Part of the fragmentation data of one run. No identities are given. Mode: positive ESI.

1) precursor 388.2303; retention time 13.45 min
[133.087, 16]
[149.969, 8]
[163.077, 24]
[175.017, 9]
[261.187, 18]
[262.191, 33]
[274.191, 12]
[296.246, 8]
[331.134, 26]
[332.137, 100]
[341.248, 11]
[342.255, 22]
[344.269, 17]
[371.235, 29]

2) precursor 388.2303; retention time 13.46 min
[162.984, 35]
[261.232, 9]
[262.207, 32]
[316.305, 11]
[325.162, 11]
[328.215, 9]
[331.136, 20]
[332.126, 54]
[342.239, 36]
[343.108, 82]
[344.165, 82]
[352.274, 26]
[370.285, 42]
[371.183, 100]

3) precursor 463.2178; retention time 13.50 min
[185.049, 8]
[348.237, 8]
[381.272, 8]
[399.200, 9]
[403.267, 9]
[406.169, 8]
[407.139, 100]
[417.465, 40]
[419.282, 16]
[428.319, 10]
[445.338, 59]
[446.250, 66]
[454.071, 11]
[454.897, 33]

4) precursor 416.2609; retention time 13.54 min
[361.095, 21]
[371.201, 18]
[372.171, 100]
[372.838, 4]

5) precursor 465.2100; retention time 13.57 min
[258.955, 69]
[391.468, 19]
[393.443, 30]
[402.265, 19]
[405.304, 95]
[409.159, 92]
[419.223, 24]
[420.247, 27]
[421.294, 17]
[433.078, 43]
[436.274, 42]
[447.288, 100]
[448.172, 74]
[455.846, 20]

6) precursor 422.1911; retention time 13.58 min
[293.201, 4]
[349.111, 3]
[362.268, 5]
[366.221, 5]
[377.238, 15]
[394.341, 6]
[403.429, 3]
[405.160, 100]

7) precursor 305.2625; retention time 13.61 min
[133.095, 10]
[151.080, 49]
[179.112, 18]
[233.151, 7]
[243.213, 14]
[245.079, 7]
[249.140, 15]
[259.268, 10]
[263.205, 13]
[269.262, 9]
[270.295, 11]
[277.294, 9]
[287.205, 100]
[288.228, 42]

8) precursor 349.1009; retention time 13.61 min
[119.027, 38]
[175.017, 100]
[227.049, 19]
[231.081, 13]
[293.037, 83]
[349.101, 68]

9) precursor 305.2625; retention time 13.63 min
[89.119, 6]
[133.162, 6]
[151.065, 49]
[179.044, 19]
[243.205, 10]
[245.134, 8]
[249.121, 14]
[259.248, 8]
[263.175, 6]
[269.215, 6]
[270.267, 11]
[277.197, 13]
[287.197, 100]
[288.249, 31]

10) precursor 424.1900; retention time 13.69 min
[99.961, 48]
[101.087, 47]
[145.178, 47]
[145.908, 46]
[160.924, 45]
[168.791, 52]
[216.831, 58]
[342.720, 57]
[369.381, 100]

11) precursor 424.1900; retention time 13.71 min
[167.189, 4]
[351.225, 6]
[352.355, 4]
[361.232, 13]
[365.427, 6]
[367.301, 5]
[369.401, 19]
[379.415, 24]
[380.236, 4]
[392.316, 4]
[396.048, 4]
[406.199, 46]
[407.257, 100]
[408.248, 5]

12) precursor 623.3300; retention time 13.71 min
[117.011, 100]
[147.022, 12]
[165.033, 18]
[215.086, 14]
[323.181, 13]
[331.090, 12]
[353.192, 27]
[361.101, 45]
[371.203, 10]
[387.153, 19]
[417.164, 73]
[433.159, 14]
[434.162, 16]
[623.325, 58]

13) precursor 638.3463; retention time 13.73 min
[146.119, 11]
[147.119, 5]
[239.047, 6]
[283.264, 7]
[337.027, 31]
[338.031, 19]
[393.090, 35]
[394.094, 33]
[469.119, 8]
[470.125, 11]
[525.185, 19]
[526.189, 56]
[581.248, 14]
[582.251, 100]

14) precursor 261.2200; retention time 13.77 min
[107.121, 4]
[121.051, 3]
[135.131, 8]
[147.044, 6]
[149.145, 11]
[161.182, 7]
[163.079, 14]
[173.139, 7]
[177.116, 5]
[187.121, 4]
[205.102, 4]
[215.177, 4]
[233.135, 6]
[243.151, 100]

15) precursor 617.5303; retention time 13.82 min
[201.178, 15]
[320.274, 19]
[417.257, 24]
[530.246, 8]
[543.575, 7]
[554.391, 16]
[560.547, 7]
[561.366, 22]
[585.422, 23]
[586.439, 21]
[599.445, 100]
[600.478, 57]
[601.371, 15]
[605.371, 9]

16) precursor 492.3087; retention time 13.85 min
[194.979, 100]
[282.317, 6]
[393.205, 4]
[394.057, 10]
[429.438, 8]
[436.155, 10]
[447.222, 36]
[449.150, 6]
[450.196, 36]
[460.248, 5]
[474.403, 30]
[475.289, 27]
[483.838, 46]
[484.465, 8]

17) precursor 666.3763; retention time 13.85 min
[223.054, 3]
[271.208, 6]
[279.118, 10]
[335.181, 11]
[433.159, 5]
[453.128, 7]
[509.191, 39]
[565.254, 17]
[621.317, 100]

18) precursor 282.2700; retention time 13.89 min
[95.085, 1]
[172.106, 1]
[223.237, 3]
[247.235, 10]
[265.246, 18]
[282.272, 100]

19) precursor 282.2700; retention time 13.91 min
[245.257, 5]
[246.208, 3]
[247.198, 39]
[264.211, 11]
[265.233, 100]

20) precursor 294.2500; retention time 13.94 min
[170.076, 25]
[196.242, 4]
[210.162, 8]
[221.140, 4]
[224.238, 4]
[234.131, 9]
[241.160, 6]
[259.207, 19]
[276.235, 77]
[277.231, 100]

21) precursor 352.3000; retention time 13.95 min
[101.874, 46]
[108.867, 46]
[121.024, 57]
[176.020, 59]
[176.994, 51]
[223.741, 48]
[296.036, 78]
[304.679, 44]
[316.229, 68]
[317.252, 100]
[324.059, 58]
[334.255, 55]
[334.283, 51]
[335.298, 71]

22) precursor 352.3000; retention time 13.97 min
[271.196, 11]
[280.266, 21]
[282.171, 13]
[292.249, 12]
[293.212, 14]
[294.275, 41]
[296.185, 24]
[307.261, 11]
[308.322, 8]
[320.199, 30]
[324.213, 9]
[334.316, 100]
[335.278, 63]
[346.768, 9]

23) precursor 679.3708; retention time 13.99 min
[399.339, 18]
[494.811, 7]
[506.533, 11]
[517.260, 7]
[555.854, 8]
[618.679, 12]
[621.422, 14]
[623.458, 12]
[635.398, 7]
[643.417, 7]
[644.319, 11]
[660.738, 7]
[661.732, 33]
[662.623, 100]

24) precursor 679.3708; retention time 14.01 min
[229.775, 5]
[309.283, 4]
[399.336, 11]
[451.787, 9]
[473.348, 7]
[496.405, 5]
[585.535, 6]
[594.019, 5]
[621.642, 5]
[633.275, 7]
[635.128, 9]
[661.304, 27]
[662.498, 100]
[663.617, 4]

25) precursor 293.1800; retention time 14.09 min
[219.105, 3]
[233.148, 100]
[237.096, 53]
[247.149, 4]
[257.138, 3]
[265.202, 5]
[275.207, 23]

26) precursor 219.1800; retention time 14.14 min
[85.094, 4]
[121.140, 11]
[135.086, 32]
[137.165, 11]
[140.980, 65]
[145.152, 7]
[147.141, 3]
[149.098, 24]
[158.989, 18]
[161.050, 4]
[163.101, 28]
[175.130, 9]
[191.153, 31]
[201.145, 100]

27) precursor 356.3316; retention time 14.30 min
[238.260, 13]
[266.303, 4]
[268.016, 4]
[283.236, 21]
[284.221, 100]
[292.340, 8]
[293.265, 4]
[302.259, 10]
[311.314, 8]
[318.294, 33]
[320.283, 6]
[326.136, 4]
[338.287, 95]
[339.330, 18]

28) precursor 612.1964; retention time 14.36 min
[117.011, 100]
[149.054, 5]
[155.109, 4]
[280.263, 5]
[344.079, 5]
[355.077, 9]
[357.072, 12]
[393.091, 7]
[407.010, 10]
[500.247, 5]
[509.093, 19]
[539.107, 28]
[565.158, 43]
[595.168, 71]

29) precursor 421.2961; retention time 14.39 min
[93.090, 4]
[107.073, 9]
[109.048, 5]
[111.056, 5]
[125.030, 8]
[135.044, 13]
[153.036, 5]
[155.073, 10]
[171.096, 6]
[172.107, 100]
[188.028, 26]
[276.041, 74]
[304.171, 6]
[376.219, 50]

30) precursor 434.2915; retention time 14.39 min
[244.986, 15]
[279.123, 11]
[280.116, 22]
[320.979, 34]
[322.059, 29]
[322.953, 27]
[324.919, 13]
[336.112, 11]
[371.292, 18]
[377.129, 40]
[378.138, 100]
[389.308, 15]
[416.374, 39]
[417.258, 28]

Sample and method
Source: Mus musculus
Instrument: LTQ Orbitrap Velos
Study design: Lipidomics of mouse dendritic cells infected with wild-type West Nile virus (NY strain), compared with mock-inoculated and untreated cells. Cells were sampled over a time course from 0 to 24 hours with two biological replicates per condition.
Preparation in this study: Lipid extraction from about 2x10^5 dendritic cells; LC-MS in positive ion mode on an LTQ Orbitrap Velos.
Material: dendritic cells
Method: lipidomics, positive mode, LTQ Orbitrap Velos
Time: 24 h
Treatment: mock inoculum
Project: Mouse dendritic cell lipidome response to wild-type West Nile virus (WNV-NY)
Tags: omics, proteomics, West Nile virus
Accession: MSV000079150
